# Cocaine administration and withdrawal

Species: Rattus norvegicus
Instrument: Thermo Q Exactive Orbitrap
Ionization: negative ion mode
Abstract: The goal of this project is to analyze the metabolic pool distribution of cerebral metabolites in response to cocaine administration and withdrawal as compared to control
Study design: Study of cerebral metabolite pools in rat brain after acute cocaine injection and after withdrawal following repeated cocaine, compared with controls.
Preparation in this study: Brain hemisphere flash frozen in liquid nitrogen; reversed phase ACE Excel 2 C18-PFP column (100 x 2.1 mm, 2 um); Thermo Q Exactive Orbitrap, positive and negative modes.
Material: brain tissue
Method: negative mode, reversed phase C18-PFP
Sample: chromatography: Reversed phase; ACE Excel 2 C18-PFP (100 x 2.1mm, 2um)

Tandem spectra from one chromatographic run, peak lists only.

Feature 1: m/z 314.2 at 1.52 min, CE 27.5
ABUNDANT [> 50 %] | 152.0

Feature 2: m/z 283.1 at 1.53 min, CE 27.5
LOW ABUNDANCE [≤ 15 %] | 174.0	204.2	238.1	264.5	266.2
LESS ABUNDANT [15–50 %] | 203.1
ABUNDANT [> 50 %] | 96.9

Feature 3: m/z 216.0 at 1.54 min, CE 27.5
LOW ABUNDANCE [≤ 15 %] | 80.9	137.1	171.0	197.0	216.0
LESS ABUNDANT [15–50 %] | 79.9
ABUNDANT [> 50 %] | 135.9

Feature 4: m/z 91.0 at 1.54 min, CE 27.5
LOW ABUNDANCE [≤ 15 %] | 59.0	71.0	88.9
ABUNDANT [> 50 %] | 90.9

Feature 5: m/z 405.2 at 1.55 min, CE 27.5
LOW ABUNDANCE [≤ 15 %] | 125.1	139.9	164.4	179.0	182.0	212.0	224.1	283.1	293.2	311.9	320.1	344.0	360.2
LESS ABUNDANT [15–50 %] | 152.0	221.0	272.1	361.6
ABUNDANT [> 50 %] | 290.0	362.2

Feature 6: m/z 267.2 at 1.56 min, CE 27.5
LOW ABUNDANCE [≤ 15 %] | 150.9
ABUNDANT [> 50 %] | 135.0

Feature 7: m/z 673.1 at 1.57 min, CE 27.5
ABUNDANT [> 50 %] | 267.1	405.1

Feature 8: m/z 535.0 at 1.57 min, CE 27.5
ABUNDANT [> 50 %] | 267.2

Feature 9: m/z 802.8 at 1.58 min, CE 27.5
LOW ABUNDANCE [≤ 15 %] | 532.2
ABUNDANT [> 50 %] | 267.2	534.9

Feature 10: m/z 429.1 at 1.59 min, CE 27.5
LOW ABUNDANCE [≤ 15 %] | 136.1	151.0
ABUNDANT [> 50 %] | 135.1

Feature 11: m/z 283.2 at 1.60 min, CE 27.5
LOW ABUNDANCE [≤ 15 %] | 152.1
ABUNDANT [> 50 %] | 151.0

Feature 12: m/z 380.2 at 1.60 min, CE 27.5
LOW ABUNDANCE [≤ 15 %] | 146.0	200.1	263.1	290.1	309.1	363.2
LESS ABUNDANT [15–50 %] | 362.1
ABUNDANT [> 50 %] | 308.1

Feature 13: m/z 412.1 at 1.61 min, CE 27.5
LOW ABUNDANCE [≤ 15 %] | 128.0
LESS ABUNDANT [15–50 %] | 135.1
ABUNDANT [> 50 %] | 283.1

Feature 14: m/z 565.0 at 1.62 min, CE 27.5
ABUNDANT [> 50 %] | 282.2

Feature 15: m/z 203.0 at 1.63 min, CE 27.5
LOW ABUNDANCE [≤ 15 %] | 96.9	121.0	124.0	173.9	203.0
ABUNDANT [> 50 %] | 122.9	173.0

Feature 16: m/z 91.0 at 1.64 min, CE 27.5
LOW ABUNDANCE [≤ 15 %] | 59.0	71.0	89.0
ABUNDANT [> 50 %] | 90.9

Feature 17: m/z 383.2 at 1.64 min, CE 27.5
LOW ABUNDANCE [≤ 15 %] | 222.1
ABUNDANT [> 50 %] | 221.1

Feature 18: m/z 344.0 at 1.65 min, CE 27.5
LOW ABUNDANCE [≤ 15 %] | 233.9	258.0	285.1	302.1	326.0
LESS ABUNDANT [15–50 %] | 190.0	282.2
ABUNDANT [> 50 %] | 300.1

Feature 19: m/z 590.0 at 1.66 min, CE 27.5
LOW ABUNDANCE [≤ 15 %] | 244.4	300.0	344.1	572.2
LESS ABUNDANT [15–50 %] | 245.1
ABUNDANT [> 50 %] | 507.1

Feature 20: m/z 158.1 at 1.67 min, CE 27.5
LOW ABUNDANCE [≤ 15 %] | 115.1
LESS ABUNDANT [15–50 %] | 158.1
ABUNDANT [> 50 %] | 116.1

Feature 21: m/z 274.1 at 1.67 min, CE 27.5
LOW ABUNDANCE [≤ 15 %] | 173.0
ABUNDANT [> 50 %] | 230.0

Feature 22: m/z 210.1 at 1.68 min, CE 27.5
ABUNDANT [> 50 %] | 191.9

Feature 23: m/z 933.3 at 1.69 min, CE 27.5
LOW ABUNDANCE [≤ 15 %] | 743.3	744.3	761.4	841.5	897.3	898.4
LESS ABUNDANT [15–50 %] | 916.3
ABUNDANT [> 50 %] | 915.3

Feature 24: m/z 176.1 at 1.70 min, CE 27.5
LOW ABUNDANCE [≤ 15 %] | 147.1	148.0	149.0
ABUNDANT [> 50 %] | 176.0

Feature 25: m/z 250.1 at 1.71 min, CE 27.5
LOW ABUNDANCE [≤ 15 %] | 126.1	136.9	169.4	170.1	178.1	181.1	205.0	206.0	231.0	232.0	233.1
LESS ABUNDANT [15–50 %] | 176.9
ABUNDANT [> 50 %] | 79.0	180.0

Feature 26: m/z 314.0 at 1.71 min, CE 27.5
ABUNDANT [> 50 %] | 270.1

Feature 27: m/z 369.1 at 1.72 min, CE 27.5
LOW ABUNDANCE [≤ 15 %] | 158.1	169.1	211.1	217.1	231.1	241.2	289.2	296.2	307.2	309.1	351.1
LESS ABUNDANT [15–50 %] | 181.1	249.1	261.0	271.1	279.1
ABUNDANT [> 50 %] | 199.0	202.0	243.0	352.1

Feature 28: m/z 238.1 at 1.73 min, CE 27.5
LOW ABUNDANCE [≤ 15 %] | 195.0
ABUNDANT [> 50 %] | 194.0

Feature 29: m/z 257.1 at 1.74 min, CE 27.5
LOW ABUNDANCE [≤ 15 %] | 73.9	99.9	124.1	130.1	137.1	139.1	142.1	184.2	194.1	195.2	199.1	201.1	212.0	239.3
LESS ABUNDANT [15–50 %] | 167.1	196.1	214.0	238.1	240.1
ABUNDANT [> 50 %] | 124.9

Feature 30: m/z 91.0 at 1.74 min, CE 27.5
LOW ABUNDANCE [≤ 15 %] | 59.0	70.9	88.9
ABUNDANT [> 50 %] | 91.1

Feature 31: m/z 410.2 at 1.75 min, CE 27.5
LOW ABUNDANCE [≤ 15 %] | 229.1	272.9	291.1	349.2	375.1	394.1
LESS ABUNDANT [15–50 %] | 392.2
ABUNDANT [> 50 %] | 290.1	393.0

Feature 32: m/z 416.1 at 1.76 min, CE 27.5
LOW ABUNDANCE [≤ 15 %] | 126.0	142.0	158.0	176.1	206.0	218.1	223.0	273.0	291.2	372.2	375.2	398.5
LESS ABUNDANT [15–50 %] | 230.0	290.0	373.1	374.1	399.2
ABUNDANT [> 50 %] | 124.9

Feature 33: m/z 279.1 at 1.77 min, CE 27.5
LOW ABUNDANCE [≤ 15 %] | 144.0	235.1	261.0
ABUNDANT [> 50 %] | 160.1

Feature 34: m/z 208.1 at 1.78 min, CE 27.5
LOW ABUNDANCE [≤ 15 %] | 109.9	149.0	164.2
LESS ABUNDANT [15–50 %] | 165.9	208.0
ABUNDANT [> 50 %] | 108.9

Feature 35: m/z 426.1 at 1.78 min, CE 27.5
LOW ABUNDANCE [≤ 15 %] | 128.9	136.0	158.0	165.1	176.1	208.1	218.0	231.0	283.0	291.1	347.1	366.2	381.2	382.1	384.2	385.1	407.2
LESS ABUNDANT [15–50 %] | 230.0	290.0
ABUNDANT [> 50 %] | 134.9

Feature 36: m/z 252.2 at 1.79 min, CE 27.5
LOW ABUNDANCE [≤ 15 %] | 119.0	163.0	209.1	234.1
LESS ABUNDANT [15–50 %] | 87.9	146.0	180.0
ABUNDANT [> 50 %] | 208.0

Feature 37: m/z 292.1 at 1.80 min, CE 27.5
LOW ABUNDANCE [≤ 15 %] | 101.1	130.0	161.0	172.1	214.1	232.1	274.0
LESS ABUNDANT [15–50 %] | 244.1
ABUNDANT [> 50 %] | 202.0

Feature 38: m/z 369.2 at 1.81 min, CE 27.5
LOW ABUNDANCE [≤ 15 %] | 169.0	181.1	211.0	217.1	231.0	241.1	249.0	271.0	279.1	296.0	309.2	325.1	341.1
LESS ABUNDANT [15–50 %] | 199.2	201.9	243.0	261.0
ABUNDANT [> 50 %] | 352.1

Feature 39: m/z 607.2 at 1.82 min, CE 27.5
LOW ABUNDANCE [≤ 15 %] | 202.1	224.1	284.0	292.1	355.2	416.2	427.2
LESS ABUNDANT [15–50 %] | 270.1	314.1	445.2
ABUNDANT [> 50 %] | 517.1

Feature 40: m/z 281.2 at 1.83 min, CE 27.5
LOW ABUNDANCE [≤ 15 %] | 135.9	149.0	176.1	191.0	201.0	231.2	249.1	263.1
ABUNDANT [> 50 %] | 134.9
